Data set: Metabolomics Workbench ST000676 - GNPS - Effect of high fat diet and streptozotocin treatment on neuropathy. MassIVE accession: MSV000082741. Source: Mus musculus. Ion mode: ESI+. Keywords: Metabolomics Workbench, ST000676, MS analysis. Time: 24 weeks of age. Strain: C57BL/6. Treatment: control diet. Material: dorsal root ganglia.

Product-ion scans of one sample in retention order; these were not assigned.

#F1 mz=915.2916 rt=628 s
609.8638 (12), 610.8744 (96), 611.8804 (100), 612.8861 (65), 613.8916 (25), 614.9006 (4)

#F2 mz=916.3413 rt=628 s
610.8730 (6), 611.8809 (57), 612.8878 (53), 613.8943 (23), 614.8976 (3), 916.3414 (100)

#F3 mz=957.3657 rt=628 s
59.0629 (4), 184.0691 (1), 607.5694 (1), 612.5302 (1), 646.4800 (1), 674.5031 (1), 921.2385 (1), 957.3687 (100)

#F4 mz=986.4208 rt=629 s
84.0882 (1), 86.0704 (2), 88.1137 (10), 104.0691 (2), 184.0800 (2), 536.6306 (1), 957.7863 (1), 957.8112 (4), 986.4161 (100)

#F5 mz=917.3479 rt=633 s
59.0628 (3), 611.8851 (5), 612.8863 (61), 613.8926 (37), 614.8958 (4), 917.3493 (100)

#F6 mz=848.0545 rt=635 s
88.1131 (7), 123.1180 (2), 263.2423 (3), 547.4694 (3), 548.4632 (2), 548.4881 (12), 549.4689 (2), 549.4895 (19), 550.4823 (20), 550.5367 (4), 551.4935 (21), 573.4747 (9), 573.4955 (2), 574.4955 (20), 574.5163 (2), 575.5016 (43), 576.5075 (38), 576.5301 (10), 577.5163 (31), 602.5129 (19), 662.6145 (23), 746.7878 (5), 746.8157 (17), 760.5756 (6), 760.8225 (100), 812.8571 (4), 829.8499 (8), 830.8903 (4)

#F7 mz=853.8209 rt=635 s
550.4911 (3), 551.4992 (11), 552.5053 (27), 553.5090 (39), 554.5123 (28), 577.5145 (9), 578.5201 (49), 579.5248 (100), 580.5283 (79), 581.5456 (3), 582.5467 (3), 836.7759 (2)

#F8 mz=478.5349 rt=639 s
88.1130 (100), 478.5376 (19)

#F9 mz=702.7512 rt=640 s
266.2818 (2), 292.3007 (2), 311.2563 (6), 313.2744 (39), 339.2889 (69), 364.2612 (28), 390.2785 (21), 392.2885 (3), 674.7540 (3), 684.5312 (3), 684.7427 (2), 702.7465 (100)

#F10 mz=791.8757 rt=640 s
284.2967 (7), 340.3575 (7), 535.5101 (2), 563.5446 (2), 605.5527 (5), 606.5385 (9), 606.5594 (19), 650.5122 (2), 690.7448 (3), 704.7646 (100), 732.7919 (3), 733.7961 (7), 791.8638 (37)

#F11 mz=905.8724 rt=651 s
575.5047 (3), 576.5063 (7), 577.5198 (7), 578.5232 (12), 603.5352 (37), 604.5386 (71), 605.5508 (54), 606.5539 (100), 607.5648 (5), 608.5694 (11), 631.5673 (8), 632.5692 (18), 634.5844 (3), 888.8080 (6)

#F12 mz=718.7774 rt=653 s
184.0720 (1), 282.3131 (1), 340.3579 (16), 369.3520 (13), 577.5209 (5), 603.5342 (7), 632.7209 (1), 701.6229 (1), 716.4922 (1), 718.7775 (100)

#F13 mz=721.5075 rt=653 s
59.0635 (3), 282.3148 (1), 298.3150 (1), 300.3338 (1), 338.3760 (2), 340.3972 (1), 341.3551 (1), 371.3538 (1), 397.2812 (1), 424.4441 (1), 451.2012 (1), 451.2153 (1), 564.6538 (1), 565.6469 (1), 580.5260 (1), 580.5465 (1), 606.5509 (13), 606.5800 (2), 660.7005 (1), 661.6940 (1), 661.7137 (2), 663.6739 (1), 665.6638 (1), 677.7535 (1), 677.7757 (1), 704.7108 (1), 704.7652 (1), 721.5040 (100)

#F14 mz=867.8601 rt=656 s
579.5344 (54), 580.5381 (100)

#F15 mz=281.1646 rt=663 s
121.0265 (5), 122.0317 (4), 123.0336 (3), 149.0230 (54), 150.0261 (79), 151.0278 (100), 205.0809 (4), 206.0871 (7), 207.0916 (15), 281.1657 (27)

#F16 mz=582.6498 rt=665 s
300.3255 (43), 301.3298 (80), 302.3322 (39), 339.3782 (2), 582.6461 (100)

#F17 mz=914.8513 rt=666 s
269.2280 (1), 287.2353 (1), 297.2575 (1), 315.2691 (1), 565.5557 (22), 575.5015 (5), 585.5200 (3), 591.5609 (1), 592.6703 (2), 593.5872 (20), 593.6636 (1), 601.5233 (6), 603.5346 (4), 603.5679 (1), 610.8652 (1), 610.8911 (1), 613.5500 (10), 615.5714 (1), 627.5275 (2), 629.5468 (2), 631.5675 (3), 631.5976 (1), 635.7132 (1), 636.7130 (1), 641.5857 (8), 655.5605 (2), 655.5865 (2), 656.5616 (1), 657.5893 (2), 856.9128 (1), 897.8334 (15), 911.9685 (1), 914.8445 (100)

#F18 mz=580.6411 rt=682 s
254.2852 (2), 282.3144 (2), 300.3246 (4), 301.1396 (59), 302.1436 (56), 338.3767 (4), 356.3874 (2), 384.4193 (20), 426.4648 (42), 492.5495 (3), 510.5598 (1), 580.6401 (100)

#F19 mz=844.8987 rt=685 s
184.0725 (67), 547.4700 (7), 620.7061 (9), 659.5991 (100), 767.4570 (4), 786.6095 (7), 786.8397 (76), 812.8163 (4), 827.8513 (6), 827.8804 (5)

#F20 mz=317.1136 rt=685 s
80.9503 (2), 88.1143 (3), 98.9741 (3), 102.0912 (1), 102.1280 (2), 128.9521 (1), 192.0827 (2), 235.0382 (2), 235.0534 (2), 256.8763 (4), 256.9639 (12), 256.9962 (2), 257.1116 (2), 258.9912 (2), 299.1589 (3), 317.1146 (100)

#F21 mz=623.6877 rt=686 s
282.3144 (2), 300.3256 (100), 301.3293 (79)

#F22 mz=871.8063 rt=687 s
184.0737 (6), 579.5222 (1), 592.6743 (1), 592.7003 (1), 593.6771 (4), 593.7218 (1), 601.5114 (1), 621.7154 (1), 685.6163 (1), 686.6140 (5), 773.5291 (1), 784.5162 (1), 811.5005 (1), 811.8463 (1), 813.5967 (1), 813.6860 (1), 813.8570 (1), 836.8452 (1), 853.8715 (1), 853.9457 (1), 854.7378 (1), 854.8327 (1), 869.0334 (1), 871.8047 (100)

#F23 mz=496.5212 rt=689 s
102.1301 (1), 195.1227 (1), 218.0913 (1), 283.1791 (1), 300.3207 (2), 408.4231 (22), 413.2693 (1), 414.2702 (16), 422.4359 (1), 425.4419 (3), 425.4655 (2), 478.2318 (3), 478.2468 (1), 478.5104 (1), 479.3888 (2), 479.4934 (11), 496.5204 (100)

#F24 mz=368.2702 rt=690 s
88.1132 (100), 89.1163 (49), 90.1181 (6), 102.0920 (3), 199.9663 (6), 281.0953 (3), 323.3074 (4), 368.2656 (64)

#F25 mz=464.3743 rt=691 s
74.0975 (59), 88.1117 (5), 102.1282 (2), 142.1297 (1), 149.0254 (3), 302.1487 (2), 339.3527 (2), 341.0141 (2), 343.0221 (2), 382.4056 (2), 385.9925 (2), 389.9681 (2), 391.2876 (6), 404.0998 (1), 429.1033 (7), 429.2520 (1), 447.1127 (2), 447.1261 (1), 464.3698 (100)

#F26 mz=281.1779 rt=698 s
121.0281 (3), 122.0320 (4), 123.0328 (3), 149.0230 (54), 150.0264 (79), 151.0282 (100), 205.0881 (3), 206.0889 (8), 207.0916 (17)

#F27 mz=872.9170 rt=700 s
184.0727 (41), 573.4839 (5), 575.5057 (4), 601.5162 (4), 687.6291 (45), 814.8754 (100)

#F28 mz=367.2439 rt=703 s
88.1131 (100), 89.1161 (35), 322.3100 (3)

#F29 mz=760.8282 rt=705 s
184.0723 (25), 282.3165 (1), 758.1556 (1), 760.8273 (100)

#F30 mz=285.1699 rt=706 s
88.1149 (6), 89.1179 (3), 95.0870 (1), 98.9772 (1), 100.0418 (2), 120.9839 (1), 128.9548 (1), 135.1140 (1), 142.0876 (2), 155.0294 (23), 159.0788 (1), 165.0059 (4), 173.0180 (2), 173.0351 (1), 181.0164 (14), 183.1108 (1), 183.9742 (1), 199.1828 (1), 199.9784 (3), 200.1835 (1), 201.1230 (4), 224.9540 (2), 224.9735 (2), 225.0535 (1), 225.1271 (2), 226.9951 (48), 229.1068 (10), 240.2047 (1), 241.0017 (1), 241.0730 (2), 243.1298 (2), 267.1820 (3), 268.1591 (2), 268.1813 (1), 268.2377 (2), 285.1675 (100)
